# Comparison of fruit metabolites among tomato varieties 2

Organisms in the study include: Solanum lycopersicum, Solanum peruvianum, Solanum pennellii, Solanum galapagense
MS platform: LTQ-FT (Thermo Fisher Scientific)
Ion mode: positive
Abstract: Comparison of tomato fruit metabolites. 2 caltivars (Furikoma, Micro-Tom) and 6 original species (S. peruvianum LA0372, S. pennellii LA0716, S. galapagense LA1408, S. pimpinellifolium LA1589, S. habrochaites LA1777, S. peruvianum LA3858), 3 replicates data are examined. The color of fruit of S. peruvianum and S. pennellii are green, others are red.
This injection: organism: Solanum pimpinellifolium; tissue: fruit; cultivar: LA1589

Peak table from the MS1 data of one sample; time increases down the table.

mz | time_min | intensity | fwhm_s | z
595.155 | 21.09 | 5.6e5 | 7 | 1
1189.340 | 21.09 | 8.8e4 | 7 | -
235.181 | 21.12 | 3.3e5 | 12 | -
831.231 | 21.18 | 1.1e5 | 6 | -
380.033 | 21.24 | 9.8e4 | 18 | -
378.035 | 21.28 | 3.7e5 | 62 | -
506.203 | 21.28 | 1.1e5 | 9 | 1
1046.557 | 21.28 | 1.1e5 | 7 | 1
411.114 | 21.37 | 2.7e5 | 8 | -
235.181 | 21.40 | 3.4e5 | 8 | -
683.184 | 21.40 | 1.5e5 | 8 | 1
951.483 | 21.44 | 2.7e5 | 8 | 1
1329.642 | 21.44 | 1.2e5 | 11 | 1
1197.594 | 21.48 | 9.5e4 | 10 | 1
567.171 | 21.51 | 4.2e5 | 8 | 1
235.181 | 21.54 | 3.2e5 | 8 | 1
597.182 | 21.54 | 9.1e4 | 10 | 1
204.105 | 21.58 | 4.0e5 | 6 | -
378.036 | 21.61 | 3.2e5 | 7 | 1
245.132 | 21.61 | 1.9e5 | 7 | -
695.293 | 21.64 | 1.7e5 | 7 | 1
841.350 | 21.67 | 5.5e5 | 9 | 1
581.187 | 21.70 | 1.2e5 | 7 | -
342.134 | 21.70 | 8.8e4 | 5 | -
609.282 | 21.76 | 3.3e5 | 132 | -
376.038 | 21.92 | 3.8e5 | 201 | 1
316.118 | 21.92 | 3.1e5 | 8 | 1
235.181 | 21.94 | 3.5e5 | 52 | -
537.124 | 21.97 | 5.6e5 | 8 | 1
433.113 | 22.02 | 8.8e4 | 7 | -
1092.562 | 22.05 | 1.1e5 | 7 | -
546.784 | 22.05 | 9.5e4 | 7 | -
378.035 | 22.15 | 3.5e5 | 12 | 1
142.098 | 22.21 | 8.8e4 | 40 | -
1034.557 | 22.24 | 6.2e5 | 7 | 1
517.781 | 22.24 | 3.8e5 | 7 | 2
578.406 | 22.24 | 3.4e5 | 7 | 1
435.129 | 22.39 | 4.4e6 | 11 | 1
869.255 | 22.39 | 1.8e6 | 7 | 1
435.124 | 22.39 | 7.1e5 | 11 | 1
435.134 | 22.42 | 2.0e5 | 11 | -
765.558 | 22.45 | 3.4e5 | 7 | -
765.758 | 22.45 | 3.2e5 | 7 | -
765.358 | 22.45 | 3.0e5 | 9 | -
956.695 | 22.45 | 2.5e5 | 7 | -
765.959 | 22.45 | 2.1e5 | 7 | -
956.445 | 22.45 | 1.7e5 | 9 | 2
765.158 | 22.45 | 1.5e5 | 7 | 1
957.196 | 22.45 | 1.3e5 | 7 | -
776.963 | 22.45 | 9.1e4 | 7 | -
235.181 | 22.48 | 3.3e5 | 9 | -
834.385 | 22.48 | 1.0e5 | 5 | -
742.738 | 22.51 | 9.7e4 | 7 | -
742.938 | 22.51 | 9.0e4 | 7 | -
330.134 | 22.54 | 2.8e5 | 9 | -
451.125 | 22.54 | 1.5e5 | 7 | -
808.767 | 22.62 | 1.4e5 | 7 | -
683.183 | 22.65 | 1.7e5 | 8 | 1
465.140 | 22.65 | 1.4e5 | 10 | -
567.172 | 22.65 | 9.9e4 | 8 | -
969.400 | 22.75 | 1.6e5 | 8 | 1
610.286 | 22.79 | 1.0e5 | 46 | -
342.134 | 22.88 | 4.1e5 | 7 | 1
457.207 | 22.94 | 6.2e5 | 9 | 1
376.039 | 22.97 | 3.8e5 | 16 | -
378.036 | 22.97 | 3.8e5 | 59 | -
609.282 | 23.00 | 3.4e5 | 44 | -
1048.570 | 23.00 | 2.2e5 | 7 | 1
592.421 | 23.00 | 1.1e5 | 7 | -
524.789 | 23.00 | 1.1e5 | 7 | -
380.033 | 23.00 | 1.1e5 | 53 | 1
235.181 | 23.03 | 3.6e5 | 33 | -
235.181 | 23.12 | 3.4e5 | 14 | -
679.300 | 23.12 | 1.8e5 | 9 | 1
142.098 | 23.12 | 9.3e4 | 21 | -
142.098 | 23.21 | 1.2e5 | 15 | -
1093.253 | 23.23 | 4.9e6 | 10 | 2
1093.005 | 23.23 | 3.2e6 | 10 | 2
1092.759 | 23.23 | 1.0e6 | 10 | -
1456.683 | 23.23 | 2.5e5 | 9 | 3
1457.237 | 23.23 | 1.5e5 | 9 | 1
1457.572 | 23.23 | 1.4e5 | 10 | -
1456.963 | 23.23 | 1.1e5 | 10 | 3
1093.226 | 23.26 | 1.7e6 | 9 | -
1093.721 | 23.26 | 5.1e5 | 9 | -
1093.287 | 23.26 | 2.3e5 | 10 | -
1456.905 | 23.26 | 1.2e5 | 9 | 1
1093.969 | 23.29 | 2.1e5 | 12 | -
376.042 | 23.29 | 2.0e5 | 15 | -
1201.795 | 23.29 | 9.6e4 | 9 | -
1107.503 | 23.38 | 1.6e6 | 8 | -
1107.008 | 23.38 | 5.0e5 | 7 | -
1108.757 | 23.38 | 1.9e5 | 7 | -
1216.044 | 23.38 | 1.2e5 | 7 | 2
142.098 | 23.38 | 1.1e5 | 17 | -
1215.792 | 23.38 | 9.5e4 | 5 | 2
1109.008 | 23.38 | 8.9e4 | 7 | -
435.129 | 23.45 | 2.7e6 | 7 | 1
679.300 | 23.45 | 9.2e5 | 7 | 1
435.123 | 23.45 | 4.0e5 | 6 | 1
